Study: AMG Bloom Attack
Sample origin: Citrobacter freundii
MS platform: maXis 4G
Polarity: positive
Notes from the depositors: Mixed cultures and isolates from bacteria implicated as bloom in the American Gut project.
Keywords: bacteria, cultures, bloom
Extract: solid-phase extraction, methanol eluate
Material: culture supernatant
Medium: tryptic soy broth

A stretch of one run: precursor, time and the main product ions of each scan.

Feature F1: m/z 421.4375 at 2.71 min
strong (>30%): 151.1913 207.2071 215.2371
medium (5-30%): 152.1948 179.2000 208.2110 216.2410
weak (<5%): 136.1614 169.2114

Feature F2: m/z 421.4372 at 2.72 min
strong (>30%): 151.1919 207.2077 215.2373
medium (5-30%): 152.1946 179.2003 208.2103 216.2411
weak (<5%): 116.1224 137.1349 169.2113

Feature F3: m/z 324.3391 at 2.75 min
strong (>30%): 179.1986 207.2065 324.3394
medium (5-30%): 137.1322 150.1468 151.1555 151.1907 178.1548 208.2101
weak (<5%): 121.1325 138.1391 167.1923 180.2023 181.2166

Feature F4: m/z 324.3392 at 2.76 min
strong (>30%): 324.3394
medium (5-30%): 137.1324 151.1904 179.1987 207.2069
weak (<5%): 109.1254 121.1296 150.1451 151.1538 152.1965 167.1939 178.1535 180.2029 208.2109

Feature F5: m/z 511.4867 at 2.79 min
strong (>30%): 227.2204 255.2282 283.2355
medium (5-30%): 130.1232 228.2234 229.2587 256.2317 284.2398 380.3325
weak (<5%): 131.1268 158.1311 381.3364

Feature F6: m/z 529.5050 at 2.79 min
strong (>30%): 130.1229 227.2203 255.2279 283.2355
medium (5-30%): 228.2233 229.2580 256.2325 284.2407 380.3317
weak (<5%): 131.1259 158.1318 230.2612 381.3349

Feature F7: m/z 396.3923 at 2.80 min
strong (>30%): 194.2055 212.2146 223.2443 229.2579 279.2593
medium (5-30%): 140.1320 154.1901 185.1929 224.2482 251.2544 269.2707 350.3644 353.3562 396.3929

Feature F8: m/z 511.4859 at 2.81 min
strong (>30%): 130.1231 227.2202 255.2283 283.2354
medium (5-30%): 228.2217 229.2571 256.2324 284.2391 380.3349
weak (<5%): 131.1273 158.1304 230.2637 245.2231 381.3374

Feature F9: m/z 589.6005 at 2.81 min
strong (>30%): 236.2461 326.3551
medium (5-30%): 134.0831 151.1180 152.1027 163.1227 184.1583 219.2120 229.2587 237.2341 264.2529 319.2890 327.3586 347.2948

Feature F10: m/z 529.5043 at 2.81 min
strong (>30%): 130.1227 227.2206 229.2579 255.2277 283.2357
medium (5-30%): 228.2231 230.2617 256.2307 284.2397 380.3333 381.3404
weak (<5%): 131.1277 158.1289 209.2020

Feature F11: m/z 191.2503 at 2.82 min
strong (>30%): 112.1220 117.1427
medium (5-30%): 81.1053 99.1185 116.1065 118.1169 118.1459 122.1527 131.1366
weak (<5%): 117.8592

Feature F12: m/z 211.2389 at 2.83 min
strong (>30%): 211.2397
medium (5-30%): 98.1016 136.1570 154.1451
weak (<5%): 100.0648 114.1426 122.1374 140.1134 142.1351 163.1945 167.1689 169.1740 182.1962 183.2296

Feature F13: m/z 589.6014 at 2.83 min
strong (>30%): 229.2580 236.2456 326.3547
medium (5-30%): 134.0834 151.1183 152.1019 163.1231 184.1590 185.1622 219.2113 237.2346 264.2527 327.3570 347.2935

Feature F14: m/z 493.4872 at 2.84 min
strong (>30%): 194.2047 223.2442 279.2594
medium (5-30%): 124.1303 154.1910 195.2080 215.2352 251.2516 269.2703 280.2635 348.3478 376.3560 447.4616 493.4880

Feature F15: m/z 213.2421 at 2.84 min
strong (>30%): 213.2414
medium (5-30%): 184.2338
weak (<5%): 168.1255 168.1811 168.2179 170.1522 186.1336 196.1918 211.2396

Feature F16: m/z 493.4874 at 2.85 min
strong (>30%): 194.2042 223.2442 279.2589
medium (5-30%): 154.1899 195.2080 215.2352 224.2475 251.2514 269.2702 280.2639 348.3471 376.3572 447.4602 493.4866

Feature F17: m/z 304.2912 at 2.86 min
strong (>30%): 230.1831 286.2740 304.2927
medium (5-30%): 105.1161 119.1257 132.1395 171.1438 184.1568 188.2273 192.1862 231.1893 234.2526 258.2684 287.2769

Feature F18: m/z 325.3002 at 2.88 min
strong (>30%): 120.1338 178.1656
medium (5-30%): 108.0889 132.1397 137.1306 179.1695 276.2922 325.3013
weak (<5%): 117.1037 130.1223 193.1626 222.2262 242.1908 277.2931

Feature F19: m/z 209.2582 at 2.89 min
strong (>30%): 153.1704 209.2601
medium (5-30%): 80.0831 98.1031 114.1416 120.1478 124.1536 136.1680 154.1452 164.1803 167.1346 183.2315 194.1719 194.2023

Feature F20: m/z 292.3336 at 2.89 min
strong (>30%): 259.2320 292.3340
medium (5-30%): 109.0952 116.1277 131.1180 132.1364 146.1013 153.1707 165.2048 195.2385 203.2084 247.2555 260.7554 290.2871

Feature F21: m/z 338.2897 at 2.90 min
strong (>30%): 274.2433 320.2720 338.2888
medium (5-30%): 103.1009 116.1229 119.1245 130.1229 222.2267 259.2073 260.2245 268.2540 275.2473 305.2460 321.2746

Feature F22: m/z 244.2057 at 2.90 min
strong (>30%): 120.1324 170.1737 198.1787 216.1976
medium (5-30%): 80.0825 105.1160 131.1069 144.1073 168.1553 169.1616 188.1894 198.1534 198.2380 199.1840

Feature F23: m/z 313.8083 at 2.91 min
strong (>30%): 116.1218 178.1399 206.1480 273.2561 301.2648
medium (5-30%): 132.1145 160.1209 179.1430 183.2297 188.1276 207.1552 231.1898 274.2602 302.2675

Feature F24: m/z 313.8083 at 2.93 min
strong (>30%): 116.1211 178.1393 206.1474 273.2561 301.2635
medium (5-30%): 160.1215 179.1440 183.2295 188.1287 207.1516 274.2582 302.2662
weak (<5%): 117.1263 255.2403

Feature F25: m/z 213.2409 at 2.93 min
strong (>30%): 213.2404
weak (<5%): 81.1043 82.1107 97.1045 99.1036 105.1145 113.0925 120.1122 140.1174 147.1798 155.1405 159.1879 165.1308 211.2344

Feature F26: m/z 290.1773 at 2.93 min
strong (>30%): 216.1054 244.1512 290.1780
medium (5-30%): 105.0806 110.1193 132.1032 160.1097 199.1091 214.1274 217.1151 223.2526 227.1132 245.1509 251.2596

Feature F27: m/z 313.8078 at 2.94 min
strong (>30%): 116.1213 178.1395 206.1469 273.2558 301.2634
medium (5-30%): 117.1248 160.1200 179.1433 183.2295 188.1288 274.2602 302.2654
weak (<5%): 132.1136 207.1502

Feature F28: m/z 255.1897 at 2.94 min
strong (>30%): 181.1556 209.1639 227.1812 255.1893
medium (5-30%): 154.1330 182.1429 182.1590 228.1857 237.1694
weak (<5%): 146.1271 155.1286 179.1394 180.1471 210.1692

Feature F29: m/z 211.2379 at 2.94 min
strong (>30%): 211.2377
medium (5-30%): 183.2318
weak (<5%): 81.1059 83.1163 98.1021 99.1038 100.1103 115.1406 125.1229 154.1397 177.1290 178.1252 192.2203 193.2299

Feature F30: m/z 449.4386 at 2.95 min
strong (>30%): 179.1967 215.2338 235.2113
medium (5-30%): 120.1342 123.1083 169.2080 180.2009 216.2381 235.2518 236.2155 449.4326
weak (<5%): 116.1228 207.2046 304.2950

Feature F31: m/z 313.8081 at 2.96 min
strong (>30%): 116.1210 178.1401 206.1475 273.2564 301.2625
medium (5-30%): 132.1122 160.1195 179.1410 183.2314 188.1272 205.1627 207.1520 274.2589 302.2657

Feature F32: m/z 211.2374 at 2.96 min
strong (>30%): 211.2368
medium (5-30%): 98.1019 154.1409
weak (<5%): 114.1402 115.1342 120.1451 138.1844 150.1955 153.1309 155.1462 158.1490 183.1707 183.2305 187.1367

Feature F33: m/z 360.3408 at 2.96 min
strong (>30%): 156.1497 270.2682 282.2739 300.2919 360.3399
medium (5-30%): 103.0840 154.1323 155.1400 168.1554 170.1707 214.1802 258.2621 296.2969 358.4075

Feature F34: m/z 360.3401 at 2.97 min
strong (>30%): 103.0844 258.2621 270.2688 282.2745 300.2918 360.3398
medium (5-30%): 156.1486 168.1538 180.1607 296.2956 301.2966 314.3130 324.3026 358.4080

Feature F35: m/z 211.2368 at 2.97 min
strong (>30%): 211.2377
medium (5-30%): 98.1001 154.1394 183.2287
weak (<5%): 111.1290 117.1108 153.1401 164.1547 164.1812 182.1588 183.1757 192.2372 194.1550 195.1732

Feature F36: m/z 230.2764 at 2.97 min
strong (>30%): 132.1596
medium (5-30%): 99.1238 133.1632 181.1766
weak (<5%): 81.1039

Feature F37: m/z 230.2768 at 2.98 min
strong (>30%): 132.1597
medium (5-30%): 99.1228 133.1663
weak (<5%): 181.1794 230.2764

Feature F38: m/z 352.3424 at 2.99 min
strong (>30%): 179.1968 235.2115 352.3426
medium (5-30%): 123.1087 180.2015 236.2138
weak (<5%): 137.1679 161.1781 194.2044 207.2070 279.3322

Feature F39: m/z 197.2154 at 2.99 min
strong (>30%): 197.2158
medium (5-30%): 98.1007 154.1403 155.1466 161.2057 169.2099 179.2202
weak (<5%): 114.1146 120.1378 121.1544 125.1589 127.1423 135.1749 150.1402

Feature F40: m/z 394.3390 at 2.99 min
strong (>30%): 103.0844 156.1425 168.1542 207.2031 292.2614 304.2681 334.2910 392.4044 394.3396
medium (5-30%): 155.1424 293.2643 316.2709 335.2981 348.3156

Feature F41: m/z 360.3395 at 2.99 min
strong (>30%): 156.1486 168.1530 185.1656 223.2796 230.2175 244.2375 270.2641 282.2682 300.2931 314.3133 358.4111 360.3396
medium (5-30%): 245.2369 297.2972

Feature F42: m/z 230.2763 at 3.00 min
strong (>30%): 99.1232 132.1590
medium (5-30%): 125.1250 133.1676 153.1728 161.1984 181.1749 184.1928 212.2012
weak (<5%): 84.0819 97.1051 134.1646 159.1665 186.1885

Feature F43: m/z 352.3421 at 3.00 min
strong (>30%): 179.1966 235.2111 352.3407
medium (5-30%): 123.1065 137.1666 180.1990 194.2034 236.2174 279.3329 307.3334
weak (<5%): 96.1223 130.1219 161.1810 306.2803

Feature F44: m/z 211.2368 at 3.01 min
strong (>30%): 211.2368
medium (5-30%): 183.2296
weak (<5%): 79.0865 98.1015 100.1193 112.0982 114.1361 154.1370 165.1652 166.2003 194.2016 195.2015 197.1807 200.1935

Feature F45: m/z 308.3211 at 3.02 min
strong (>30%): 136.1344 165.1266 182.1602
medium (5-30%): 91.0940 119.1003 123.0975 127.1654 137.1373 147.1081 166.1293 183.1639
weak (<5%): 120.1038 262.2996 263.2355

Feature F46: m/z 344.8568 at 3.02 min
strong (>30%): 249.2723
medium (5-30%): 84.0769 105.0803 112.1397 131.1003 144.1481 184.1605 209.2418 209.7548 214.2166 221.2718 232.2127 298.2883 301.2878

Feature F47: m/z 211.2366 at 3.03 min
strong (>30%): 211.2365
medium (5-30%): 154.1422
weak (<5%): 98.1012 114.1414 115.1497 127.1356 138.1511 142.1619 152.1255 153.1403 180.1513 183.2306 187.1423 194.1664

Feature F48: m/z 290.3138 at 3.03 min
strong (>30%): 248.2489 290.3133
medium (5-30%): 168.1262 176.1586 204.1653 205.1741 247.2396 249.2523
weak (<5%): 110.1194 137.1268 148.1525 164.1556 220.2408 288.2928

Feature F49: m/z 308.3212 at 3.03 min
strong (>30%): 136.1347 165.1284 182.1613
medium (5-30%): 119.1013 123.0985 137.1380 147.1082 148.1421 183.1615
weak (<5%): 104.0925 127.1584 166.1289 284.2130 306.2559

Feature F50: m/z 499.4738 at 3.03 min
strong (>30%): 180.1822 229.2547 244.2395 315.3123 343.3185 468.4184
medium (5-30%): 116.1208 209.2184 216.2361 244.2046 272.2464 371.3197 383.3919 497.4743

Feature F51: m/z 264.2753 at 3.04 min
strong (>30%): 120.1324 166.1589
medium (5-30%): 99.1223 121.1368 167.1625
weak (<5%): 103.0986 218.2475

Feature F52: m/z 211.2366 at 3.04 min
strong (>30%): 211.2377
medium (5-30%): 114.1400 154.1415 183.2293
weak (<5%): 86.0997 97.1084 98.1040 105.1161 110.1120 112.0938 127.1449 154.1080 165.1858 194.2111

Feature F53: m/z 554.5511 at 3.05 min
strong (>30%): 154.1899 245.2206
medium (5-30%): 84.0789 101.1146 120.1328 155.1927 182.1967 195.1971 217.2283 246.2231 253.2993 281.3093 342.3315 455.4659

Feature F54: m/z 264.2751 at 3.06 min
strong (>30%): 120.1319 166.1581
medium (5-30%): 99.1227 121.1355 167.1622
weak (<5%): 218.2487 253.2156

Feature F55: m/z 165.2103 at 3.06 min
strong (>30%): 82.0996 96.1226 120.1331 122.1355
medium (5-30%): 79.0909 83.1037 105.1110 109.0816 121.1526 126.1014 132.1035 147.1559 150.1403 161.8500

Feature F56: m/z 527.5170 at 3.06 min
strong (>30%): 200.1576 271.2628 299.2701
medium (5-30%): 172.1512 201.1615 229.2555 272.2671 300.2737
weak (<5%): 145.1293 185.1275 202.1614 230.2592

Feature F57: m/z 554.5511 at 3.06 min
strong (>30%): 120.1317 154.1896 245.2222
medium (5-30%): 84.0798 101.1146 182.1961 184.1566 217.2272 246.2229 253.3024 342.3335 455.4642 535.5443 551.5177

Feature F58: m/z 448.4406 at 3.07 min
strong (>30%): 120.1323
medium (5-30%): 118.1364 121.1364 168.1533 169.1496 170.1723 188.1530 206.2084 215.1760 216.1957 255.2247 402.3583 420.3747 421.3752

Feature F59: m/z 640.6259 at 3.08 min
strong (>30%): 183.2294 192.1602 211.2360 220.1678 287.2766 315.2816 326.3497 360.3488 412.3804
medium (5-30%): 116.1196 174.1417 288.2802 413.3821 525.5075

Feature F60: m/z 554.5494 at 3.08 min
strong (>30%): 154.1889 245.2201
medium (5-30%): 84.0804 116.1204 120.1319 182.1989 195.1986 223.2427 229.2538 262.2137 281.3093 342.3268 427.4600 455.4557

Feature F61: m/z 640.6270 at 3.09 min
strong (>30%): 183.2293 192.1604 211.2361 220.1678 287.2760 315.2821 326.3486 360.3494 412.3784
medium (5-30%): 116.1201 154.1894 263.2528 288.2797 525.5120

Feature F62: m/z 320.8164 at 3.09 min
strong (>30%): 116.1209 192.1583 220.1679 287.2752 315.2829
medium (5-30%): 119.1124 146.1355 147.1198 174.1423 183.2314 193.1604 231.1932 288.2617 316.2822

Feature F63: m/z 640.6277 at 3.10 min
strong (>30%): 154.1890 183.2293 192.1606 211.2372 220.1669 287.2754 315.2806 326.3495 360.3487 412.3755
medium (5-30%): 116.1196 182.1972 263.2545 361.3524

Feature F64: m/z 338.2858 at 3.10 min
strong (>30%): 144.1072 274.2429 320.2681
medium (5-30%): 103.0983 130.1213 222.2246 246.2337 259.2122 260.2215 268.2560 275.2452 292.2609 321.2698 338.2837

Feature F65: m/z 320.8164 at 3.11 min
strong (>30%): 116.1202 192.1606 220.1717 287.2732 315.2807
medium (5-30%): 146.1340 147.1195 153.1387 154.1910 183.2251 202.1563 260.2099 288.2808 316.2845

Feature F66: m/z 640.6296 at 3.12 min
strong (>30%): 326.3488 360.3475
medium (5-30%): 154.1886 183.2292 192.1581 211.2343 220.1678 229.2560 263.2531 281.3085 287.2755 315.2827 361.3517 412.3769

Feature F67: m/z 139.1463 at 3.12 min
strong (>30%): 121.1289 139.1456
medium (5-30%): 109.1217
weak (<5%): 80.0834 93.0803 96.1050 110.1078 112.0867 120.1226

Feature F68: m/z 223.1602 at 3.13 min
strong (>30%): 207.1234 223.1613
medium (5-30%): 141.1269 163.1973 178.2016 180.1183 180.1834 181.0567 185.2191 191.0867 196.2214 197.0597 206.1692 209.1042

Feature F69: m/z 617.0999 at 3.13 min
strong (>30%): 180.1789 227.1999 251.2846 279.2919 307.2996 344.3316
medium (5-30%): 101.1116 182.1961 199.1935 223.2782 229.2525 280.2968 326.3108 404.3890

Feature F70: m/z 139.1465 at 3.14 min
strong (>30%): 139.1464
medium (5-30%): 109.1265 121.1282
weak (<5%): 108.1138 120.1296 121.1077 122.1294

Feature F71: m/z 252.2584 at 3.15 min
strong (>30%): 123.1430 130.1205 252.2582
medium (5-30%): 124.1489 131.1245
weak (<5%): 98.1316 103.0978 118.1248 121.1275 135.1482 211.2350

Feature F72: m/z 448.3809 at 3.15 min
strong (>30%): 169.1498 420.3708 448.3790
medium (5-30%): 107.0956 112.1091 136.1354 146.1231 149.1234 170.1678 188.1532 215.1749 229.2543 257.2387 299.2556

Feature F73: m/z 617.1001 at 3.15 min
strong (>30%): 180.1788 182.1947 251.2842 279.2896 307.2980 344.3289
medium (5-30%): 118.1385 120.1306 126.1096 136.1349 199.1892 223.2760 280.2956 404.3958

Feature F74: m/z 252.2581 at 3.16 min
strong (>30%): 123.1428 130.1211 252.2571
medium (5-30%): 131.1248 195.1948
weak (<5%): 81.1032 109.1485 115.1056 147.1060 161.1993 167.1534 167.1861 181.1551 221.2249

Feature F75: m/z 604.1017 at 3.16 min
strong (>30%): 136.1327 154.1887 230.2127 344.3299 583.5770
medium (5-30%): 120.1326 182.1944 227.1981 245.2336 342.3305 345.3332 365.3755 455.4584 584.5800

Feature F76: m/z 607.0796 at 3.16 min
strong (>30%): 136.1335 154.1872 230.2137 344.3298 583.5774
medium (5-30%): 120.1317 155.1473 182.1962 217.2264 227.2009 337.3697 342.3284 345.3334 365.3728

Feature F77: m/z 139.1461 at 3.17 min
strong (>30%): 121.1279 139.1451
medium (5-30%): 109.1221
weak (<5%): 81.0693 83.0913 99.9935 111.1360

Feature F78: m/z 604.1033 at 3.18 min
strong (>30%): 154.1892 227.2010 230.2131 344.3296 583.5745
medium (5-30%): 120.1313 136.1335 182.1962 217.2268 281.3074 342.3308 345.3344 455.4600 584.5775

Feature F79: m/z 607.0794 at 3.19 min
strong (>30%): 136.1334 154.1874 230.2116 344.3293 583.5734
medium (5-30%): 120.1305 182.1951 199.1924 217.2261 227.1999 281.3075 345.3348 365.3747 584.5786

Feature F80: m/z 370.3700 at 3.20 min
strong (>30%): 178.1372 206.1438 229.2536 273.2523 301.2583
medium (5-30%): 160.1183 179.1411 183.2271 188.1245 211.2382 230.2555 274.2556 302.2580
weak (<5%): 132.1120

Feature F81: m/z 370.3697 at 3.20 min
strong (>30%): 178.1373 229.2531 273.2520 301.2589
medium (5-30%): 160.1188 183.2280 188.1257 206.1438 211.2354 230.2574 274.2544 302.2622
weak (<5%): 179.1394 242.2432

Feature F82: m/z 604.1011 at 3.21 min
strong (>30%): 154.1868 182.1968 227.1956 229.2519 230.2120 344.3287 365.3716 583.5708
medium (5-30%): 136.1314 217.2226 245.2339 342.3251 368.3800 455.4691

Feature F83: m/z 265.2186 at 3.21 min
strong (>30%): 265.2183
medium (5-30%): 120.1309 134.0776 138.1087 166.1627 196.1847 208.1550
weak (<5%): 79.0842 140.1086 151.1894 162.1171 192.2202 218.1718 219.2405

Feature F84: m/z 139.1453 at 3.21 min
strong (>30%): 121.1273 139.1453
medium (5-30%): 109.1216
weak (<5%): 95.0860 96.1078 108.1146 124.1160

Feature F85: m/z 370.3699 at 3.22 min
strong (>30%): 178.1369 206.1434 229.2523 273.2513 301.2581
medium (5-30%): 160.1191 179.1380 183.2258 188.1263 207.1457 211.2345 230.2585 274.2555 302.2606

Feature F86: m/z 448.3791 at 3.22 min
strong (>30%): 146.1212 188.1513 448.3758
medium (5-30%): 118.1144 130.1202 143.1357 156.1460 169.1484 189.1527 307.2743 317.2476 319.2767 374.3448 420.3702

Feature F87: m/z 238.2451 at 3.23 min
strong (>30%): 178.1976 238.2463
medium (5-30%): 121.1425 148.1330 150.1925 179.2052 229.2109
weak (<5%): 94.0997 123.1322 135.1409 136.1675 183.1693 193.1698 198.2127

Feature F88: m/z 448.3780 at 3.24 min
strong (>30%): 118.1151 146.1226 169.1472 188.1517 420.3693 448.3777
medium (5-30%): 120.1319 132.1374 144.1411 183.1724 245.2318 317.2510 318.2532 421.3771

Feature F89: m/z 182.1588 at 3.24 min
strong (>30%): 182.1617
medium (5-30%): 101.1013 109.1254 125.1237 138.1237 139.1434 153.1887 154.1095 156.2035 164.1386 164.1571 166.1456 168.1218 175.1577

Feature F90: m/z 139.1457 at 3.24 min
strong (>30%): 121.1263 139.1451
medium (5-30%): 109.1230
weak (<5%): 96.1077 101.1004 110.1318 122.1105 122.1297 124.1050

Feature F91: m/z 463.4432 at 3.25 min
strong (>30%): 120.1303 193.1782 229.2526 299.2647 399.3729
medium (5-30%): 107.0938 153.1667 178.1501 195.1952 215.2314 217.2254 271.2572 300.2683 383.3933
